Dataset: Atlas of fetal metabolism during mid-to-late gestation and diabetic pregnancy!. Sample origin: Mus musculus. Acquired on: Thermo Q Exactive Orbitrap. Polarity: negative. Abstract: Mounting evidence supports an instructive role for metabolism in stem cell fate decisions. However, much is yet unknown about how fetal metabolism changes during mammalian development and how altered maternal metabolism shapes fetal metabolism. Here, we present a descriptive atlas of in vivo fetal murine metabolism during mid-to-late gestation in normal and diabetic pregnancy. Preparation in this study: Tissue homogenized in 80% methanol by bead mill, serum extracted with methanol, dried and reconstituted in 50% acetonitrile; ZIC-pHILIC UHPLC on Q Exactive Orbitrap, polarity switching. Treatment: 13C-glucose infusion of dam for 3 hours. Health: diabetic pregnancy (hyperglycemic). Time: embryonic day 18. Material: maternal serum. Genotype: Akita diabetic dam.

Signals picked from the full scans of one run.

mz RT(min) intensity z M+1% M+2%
239.033 8.75 1.1e5 - - -
183.029 8.75 1.0e5 - - -
145.006 8.75 7.4e4 - - -
116.034 8.75 5.4e4 - - -
136.990 8.75 4.6e4 - - -
122.966 8.75 4.1e4 - - -
375.025 8.75 3.8e4 - - -
189.039 8.75 3.7e4 - - -
431.020 8.75 3.5e4 - - -
140.070 8.75 2.4e4 - - -
243.506 8.75 2.3e4 - - -
249.006 8.75 2.2e4 - - -
160.023 8.80 5.0e5 - - -
140.010 8.80 4.3e5 - - -
145.030 8.80 1.6e5 - - -
260.088 8.80 7.0e4 - - -
339.055 8.80 6.4e4 - - -
403.072 8.80 6.2e4 - - -
101.034 8.80 4.4e4 - - -
94.991 8.80 3.4e4 - - -
182.980 8.80 3.0e4 - - -
184.988 8.80 2.8e4 - - -
205.034 8.80 2.4e4 - - -
95.004 8.80 2.2e4 - - -
148.023 8.85 4.8e5 - - -
274.140 8.85 1.5e5 - - -
451.124 8.85 1.2e5 - - -
240.018 8.85 1.2e5 1 17 -
196.044 8.85 8.8e4 - - -
104.033 8.85 8.4e4 - - -
199.054 8.85 5.6e4 - - -
161.007 8.85 4.8e4 - - -
266.087 8.85 2.3e4 - - -
242.990 8.91 5.2e5 - - -
254.912 8.91 3.8e5 - - -
307.006 8.91 3.3e5 - - -
288.995 8.91 3.3e5 - - -
174.945 8.91 1.7e5 - - -
291.011 8.91 1.6e5 - - -
210.006 8.91 1.1e5 - - -
352.888 8.91 7.1e4 - - -
236.901 8.91 6.4e4 - - -
217.118 8.91 4.9e4 - - -
208.017 8.91 2.9e4 - - -
156.101 8.91 1.6e4 - - -
193.106 8.91 1.5e4 - - -
412.880 8.96 4.6e5 - - -
334.878 8.96 3.4e5 - - -
314.904 8.96 3.0e5 - - -
221.059 8.96 2.7e5 - - -
510.857 8.96 1.8e5 - - -
96.981 8.96 1.5e5 - - -
194.972 8.96 1.5e5 - - -
194.995 8.96 1.2e5 - - -
432.854 8.96 1.2e5 - - -
96.959 8.96 1.0e5 - - -
103.997 8.96 8.1e4 - - -
525.939 8.96 8.0e4 - - -
292.972 8.96 6.3e4 - - -
319.035 8.96 5.6e4 - - -
198.916 8.96 5.3e4 - - -
504.009 8.96 5.0e4 - - -
284.266 8.96 3.7e4 - - -
176.958 8.96 3.6e4 - - -
330.878 8.96 2.7e4 - - -
414.844 9.01 5.1e5 - - -
586.851 9.01 3.5e5 - - -
158.924 9.01 2.9e5 - - -
118.950 9.01 1.7e5 - - -
318.859 9.01 1.6e5 - - -
684.828 9.01 1.4e5 - - -
178.938 9.01 1.4e5 - - -
392.903 9.01 1.3e5 - - -
308.056 9.01 1.2e5 - - -
496.860 9.01 1.0e5 - - -
300.849 9.01 9.4e4 - - -
398.884 9.01 9.0e4 - - -
196.893 9.01 8.8e4 - - -
782.804 9.01 8.7e4 - - -
336.869 9.01 8.0e4 - - -
333.058 9.01 7.4e4 - - -
78.950 9.01 6.4e4 - - -
136.960 9.01 6.3e4 - - -
167.000 9.01 5.5e4 - - -
78.939 9.01 4.5e4 - - -
73.231 9.01 4.4e4 - - -
880.781 9.01 4.3e4 - - -
136.948 9.01 4.1e4 - - -
180.950 9.01 3.9e4 - - -
722.776 9.01 3.7e4 - - -
93.033 9.01 3.4e4 - - -
89.041 9.01 2.7e4 - - -
140.916 9.07 5.3e5 - - -
96.993 9.07 4.3e5 - - -
258.990 9.07 3.9e5 1 8 -
96.971 9.07 3.5e5 - - -
356.967 9.07 2.8e5 - - -
220.882 9.07 2.3e5 - - -
122.905 9.07 2.2e5 - - -
216.927 9.07 2.1e5 - - -
341.086 9.07 1.7e5 - - -
238.893 9.07 1.6e5 - - -
117.008 9.07 1.3e5 - - -
608.834 9.07 1.1e5 - - -
96.963 9.07 1.0e5 - - -
96.982 9.07 9.2e4 - - -
277.032 9.07 8.7e4 - - -
624.798 9.07 8.4e4 - - -
96.976 9.07 8.0e4 - - -
398.825 9.07 7.5e4 - - -
416.835 9.07 7.0e4 - - -
342.089 9.07 6.9e4 - - -
293.052 9.07 6.2e4 - - -
804.777 9.07 6.2e4 - - -
176.926 9.07 6.1e4 - - -
439.063 9.07 5.3e4 - - -
401.067 9.07 5.0e4 - - -
467.089 9.07 3.5e4 - - -
343.093 9.07 3.3e4 - - -
406.032 9.07 3.2e4 - - -
232.901 9.07 2.4e4 - - -
246.960 9.07 2.1e4 - - -
261.006 9.12 5.6e5 1 11 -
96.977 9.12 4.0e5 - - -
288.011 9.12 2.5e5 - - -
358.982 9.12 1.9e5 - - -
510.843 9.12 1.8e5 1 19 20
412.867 9.12 1.7e5 1 11 -
385.988 9.12 1.5e5 - - -
182.995 9.12 1.2e5 - - -
487.034 9.12 8.6e4 - - -
328.973 9.12 7.1e4 - - -
202.872 9.12 4.0e4 - - -
157.013 9.12 3.9e4 - - -
585.011 9.12 3.7e4 - - -
325.183 9.12 2.0e4 - - -
96.957 9.17 4.6e5 - - -
276.024 9.17 2.5e5 - - -
238.976 9.17 2.2e5 1 17 -
133.002 9.17 2.2e5 - - -
704.957 9.17 1.5e5 1 26 -
134.011 9.17 1.5e5 - - -
134.056 9.17 1.4e5 - - -
132.999 9.17 1.3e5 - - -
510.991 9.17 1.1e5 - - -
720.934 9.17 9.8e4 - - -
234.000 9.17 8.4e4 - - -
212.004 9.17 6.7e4 - - -
115.035 9.17 6.5e4 - - -
818.911 9.17 5.7e4 - - -
237.979 9.17 5.2e4 - - -
802.933 9.17 4.6e4 - - -
295.004 9.17 4.2e4 - - -
424.047 9.17 4.0e4 - - -
136.065 9.17 4.0e4 - - -
916.887 9.17 3.9e4 - - -
107.048 9.17 3.3e4 - - -
454.836 9.17 2.9e4 - - -
220.145 9.17 2.3e4 - - -
185.153 9.17 2.2e4 - - -
113.059 9.17 1.8e4 - - -
133.017 9.22 5.6e5 - - -
71.012 9.22 4.9e5 1 12 -
118.012 9.22 3.3e5 1 10 -
133.019 9.22 2.7e5 - - -
274.024 9.22 1.9e5 1 32 -
96.943 9.22 1.8e5 - - -
133.023 9.22 1.8e5 - - -
133.004 9.22 1.7e5 - - -
278.030 9.22 9.3e4 - - -
72.991 9.22 8.5e4 - - -
137.023 9.22 7.4e4 - - -
267.035 9.22 5.3e4 - - -
129.998 9.22 4.8e4 - - -
447.072 9.22 4.5e4 - - -
93.016 9.22 4.4e4 - - -
272.946 9.22 3.7e4 - - -
314.893 9.22 2.1e4 - - -
158.081 9.22 1.9e4 - - -
606.980 9.27 2.9e5 1 17 16
133.033 9.27 2.8e5 1 17 -
132.991 9.27 2.5e5 - - -
622.958 9.27 1.1e5 - - -
308.990 9.27 1.0e5 - - -
252.972 9.27 6.6e4 - - -
726.938 9.27 5.7e4 - - -
91.029 9.27 4.3e4 - - -
530.951 9.27 3.9e4 - - -
644.939 9.27 3.7e4 - - -
105.054 9.27 3.2e4 - - -
168.989 9.27 3.2e4 - - -
184.951 9.27 3.1e4 - - -
249.148 9.27 3.0e4 - - -
427.005 9.32 4.7e5 1 13 -
509.004 9.32 3.2e5 1 27 -
524.981 9.32 2.3e5 1 11 -
530.986 9.32 9.3e4 - - -
628.962 9.32 7.0e4 - - -
349.020 9.32 5.6e4 - - -
316.952 9.32 4.9e4 - - -
